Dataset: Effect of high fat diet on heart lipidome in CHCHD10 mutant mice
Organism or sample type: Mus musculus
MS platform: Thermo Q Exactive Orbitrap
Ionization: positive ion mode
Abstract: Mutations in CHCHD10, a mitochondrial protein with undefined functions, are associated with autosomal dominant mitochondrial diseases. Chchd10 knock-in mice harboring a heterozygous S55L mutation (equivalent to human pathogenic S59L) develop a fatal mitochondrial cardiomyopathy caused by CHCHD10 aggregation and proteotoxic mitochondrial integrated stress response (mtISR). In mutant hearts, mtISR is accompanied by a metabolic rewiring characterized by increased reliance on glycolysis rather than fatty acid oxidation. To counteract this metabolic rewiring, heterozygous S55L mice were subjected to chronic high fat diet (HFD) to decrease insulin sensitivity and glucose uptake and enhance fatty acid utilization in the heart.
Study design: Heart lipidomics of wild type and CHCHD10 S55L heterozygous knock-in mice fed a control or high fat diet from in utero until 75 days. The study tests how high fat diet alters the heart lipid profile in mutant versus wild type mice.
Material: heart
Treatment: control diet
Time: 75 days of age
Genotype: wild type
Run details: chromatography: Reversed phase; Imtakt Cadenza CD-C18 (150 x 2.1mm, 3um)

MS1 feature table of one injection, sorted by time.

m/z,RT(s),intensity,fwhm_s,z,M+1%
695.357,401,6.5e5,10,-,-
792.410,401,4.3e5,8,1,43
581.241,401,3.8e5,7,1,38
658.509,401,3.1e5,30,1,48
374.302,402,4.5e6,8,1,24
335.294,402,4.2e6,8,1,26
397.378,402,2.4e6,8,1,26
526.313,402,1.9e6,10,1,29
1010.599,402,7.4e5,7,1,62
439.425,402,6.2e5,8,1,38
548.295,402,4.6e5,10,1,32
782.564,402,4.4e5,8,1,39
680.347,402,4.1e5,8,-,-
395.351,402,3.7e5,8,-,-
678.331,402,3.5e5,7,1,36
390.276,403,1.5e6,8,-,-
453.441,403,9.1e5,10,1,36
396.358,403,6.2e5,10,1,19
307.299,403,3.6e5,7,1,18
410.374,403,2.9e5,12,-,-
358.367,404,3.2e6,8,1,20
506.360,404,2.8e6,8,1,31
441.240,404,8.5e5,10,1,28
504.341,404,5.3e5,7,1,25
554.425,404,3.2e5,8,1,31
392.282,404,3.1e5,7,1,31
425.266,406,9.9e5,10,1,27
420.310,406,3.9e5,7,1,20
509.303,406,2.8e5,8,1,41
623.348,407,1.7e6,11,1,35
532.337,407,7.0e5,9,1,35
645.330,407,5.1e5,11,1,35
324.289,408,5.4e5,7,1,25
738.535,408,3.3e5,7,1,38
806.569,410,5.8e5,5,1,51
508.376,413,2.4e6,9,1,28
536.371,413,5.3e5,10,1,30
570.456,413,4.8e5,76,1,34
460.280,414,2.3e6,9,1,22
650.439,414,9.6e5,10,1,38
482.262,414,9.3e5,9,1,22
513.319,414,5.4e5,9,1,30
495.308,414,5.1e5,9,1,25
535.300,414,4.9e5,9,1,26
341.305,414,4.4e5,10,1,24
430.390,414,3.2e5,7,1,32
694.511,415,3.2e5,9,1,39
370.368,418,2.8e5,9,1,21
649.365,420,4.6e5,11,1,41
526.431,421,4.9e5,59,1,33
650.483,421,3.6e5,7,1,39
478.389,421,2.9e5,11,1,32
388.393,423,1.7e6,9,1,29
486.295,423,1.2e6,10,1,25
468.308,423,5.4e5,9,1,30
806.570,423,4.0e5,15,-,-
464.313,424,5.5e6,10,1,26
508.277,424,5.0e5,10,1,28
374.303,426,6.4e5,19,1,25
420.331,426,5.1e5,77,1,28
397.379,426,2.9e5,19,-,-
298.347,428,2.1e6,11,1,21
311.258,428,3.1e5,15,-,-
482.405,429,5.4e5,64,-,-
606.457,429,2.9e5,7,1,36
284.331,430,4.0e6,10,1,21
546.353,430,1.0e6,9,1,31
338.342,430,3.6e5,16,1,25
638.403,430,3.3e5,9,1,30
489.336,433,2.8e5,9,1,36
511.318,434,5.1e5,9,1,26
563.265,434,2.7e5,9,1,44
550.387,435,1.3e6,10,1,30
270.315,435,9.8e5,10,1,19
916.657,438,3.6e5,9,1,46
472.399,439,3.0e6,15,1,30
480.405,439,9.6e5,11,1,29
327.300,439,5.6e5,10,1,27
438.378,439,3.9e5,84,-,-
587.349,439,2.8e5,9,1,35
498.415,444,1.8e6,10,1,36
872.629,444,1.1e6,9,1,54
354.336,444,8.4e5,13,1,19
802.588,444,2.8e5,6,1,32
554.176,445,9.0e5,8,1,42
608.392,445,6.9e5,19,1,60
371.100,445,5.8e5,8,-,-
782.567,445,4.1e5,4,-,-
854.553,445,3.3e5,16,-,-
647.302,446,5.4e5,12,-,-
682.328,447,4.2e5,13,-,-
623.288,447,3.9e5,6,1,40
623.411,447,3.6e5,13,-,-
487.278,447,3.6e5,6,-,-
442.388,447,3.4e5,8,-,-
506.359,448,2.7e6,7,1,25
1085.688,448,1.7e6,7,1,75
1070.218,448,1.3e6,6,-,-
679.476,448,1.0e6,9,1,44
561.816,448,6.9e5,7,-,-
648.423,448,5.4e5,8,-,-
637.340,448,4.3e5,12,-,-
626.296,448,4.2e5,12,1,46
550.827,448,3.9e5,7,-,-
691.274,448,3.7e5,7,-,-
781.558,448,3.2e5,10,-,-
614.340,449,2.3e6,10,1,34
808.033,449,1.9e6,7,2,93
631.329,449,1.8e6,13,1,37
482.324,449,1.2e6,9,1,32
543.342,449,1.1e6,7,2,61
1154.690,449,1.1e6,8,1,38
687.279,449,4.7e5,12,-,-
496.421,449,4.3e5,11,-,-
780.556,449,4.2e5,6,2,82
582.422,449,4.1e5,12,-,-
733.437,449,3.8e5,10,-,-
341.304,449,3.6e5,8,-,-
592.343,449,2.9e5,10,-,-
828.603,451,2.4e6,7,1,42
374.362,451,1.0e6,12,1,33
608.324,451,1.0e6,10,1,39
758.561,451,5.3e5,12,1,24
427.389,451,3.2e5,6,-,-
868.513,451,3.0e5,7,-,-
552.329,451,3.0e5,10,-,-
622.408,452,8.1e5,14,-,-
666.309,452,6.6e5,14,1,37
1073.747,452,3.9e5,5,-,-
645.331,452,3.7e5,9,-,-
572.368,453,9.1e5,7,1,29
604.310,453,4.1e5,14,-,-
678.470,453,4.1e5,7,-,-
623.349,454,8.7e5,11,1,35
649.364,456,1.3e6,11,1,36
671.345,456,3.0e5,15,-,-
784.577,458,3.4e6,8,1,43
714.536,458,6.5e5,8,1,38
427.282,458,4.2e5,10,1,36
809.578,458,3.7e5,25,2,75
443.255,458,3.5e5,10,1,34
300.290,460,7.3e5,10,1,17
540.446,463,2.6e5,20,-,-
376.318,464,2.4e6,14,1,25
392.292,464,9.6e5,12,1,41
694.465,464,3.0e5,11,1,45
354.336,465,5.6e6,13,1,25
395.363,465,5.0e5,11,1,24
397.367,465,3.5e5,10,-,-
740.551,466,6.0e6,9,1,43
562.326,466,1.9e6,9,1,27
399.394,466,1.5e6,13,1,24
670.510,466,9.3e5,8,1,34
1001.589,466,5.4e5,8,1,64
588.258,466,4.2e5,11,1,29
398.373,466,4.1e5,13,1,28
650.439,466,3.7e5,11,1,38
1005.687,466,3.0e5,7,1,48
963.640,467,5.4e6,8,1,53
336.326,467,3.1e6,13,1,22
985.622,467,3.1e6,8,1,60
520.280,467,2.8e6,8,1,23
464.313,467,1.8e6,8,1,32
1007.604,467,1.6e6,8,1,51
341.305,467,1.5e6,9,1,21
1029.586,467,6.3e5,9,1,62
806.568,467,6.3e5,5,1,66
380.352,467,4.8e5,12,1,29
1023.572,467,4.3e5,8,1,46
782.568,467,4.3e5,5,1,38
838.558,467,4.1e5,15,1,53
1027.668,467,4.1e5,7,1,66
760.583,467,3.6e5,5,1,33
810.600,467,3.1e5,7,-,-
834.600,467,3.1e5,7,-,-
902.815,467,2.7e5,5,1,52
526.288,468,2.9e6,13,1,26
319.299,468,7.8e5,13,1,26
594.275,468,4.1e5,12,-,-
566.276,468,3.9e5,11,1,36
542.261,470,5.2e5,12,1,26
611.266,470,4.3e5,15,-,-
838.598,471,2.8e5,17,-,-
508.340,472,7.9e5,8,1,30
326.305,473,1.1e6,11,1,22
626.484,476,9.2e5,9,1,35
373.211,476,5.4e5,9,1,23
435.182,477,3.1e5,10,1,23
538.387,479,8.6e5,12,1,32
954.673,479,2.8e5,10,1,49
508.377,483,9.5e5,10,1,30
625.365,483,8.5e5,12,1,34
651.381,484,1.6e6,12,1,35
728.553,484,3.2e5,9,1,40
480.405,484,3.1e5,16,1,32
454.389,486,8.7e5,12,1,32
582.458,486,5.5e5,10,1,35
673.363,486,4.7e5,11,1,33
910.647,488,4.2e5,9,1,48
684.526,493,4.5e5,10,1,37
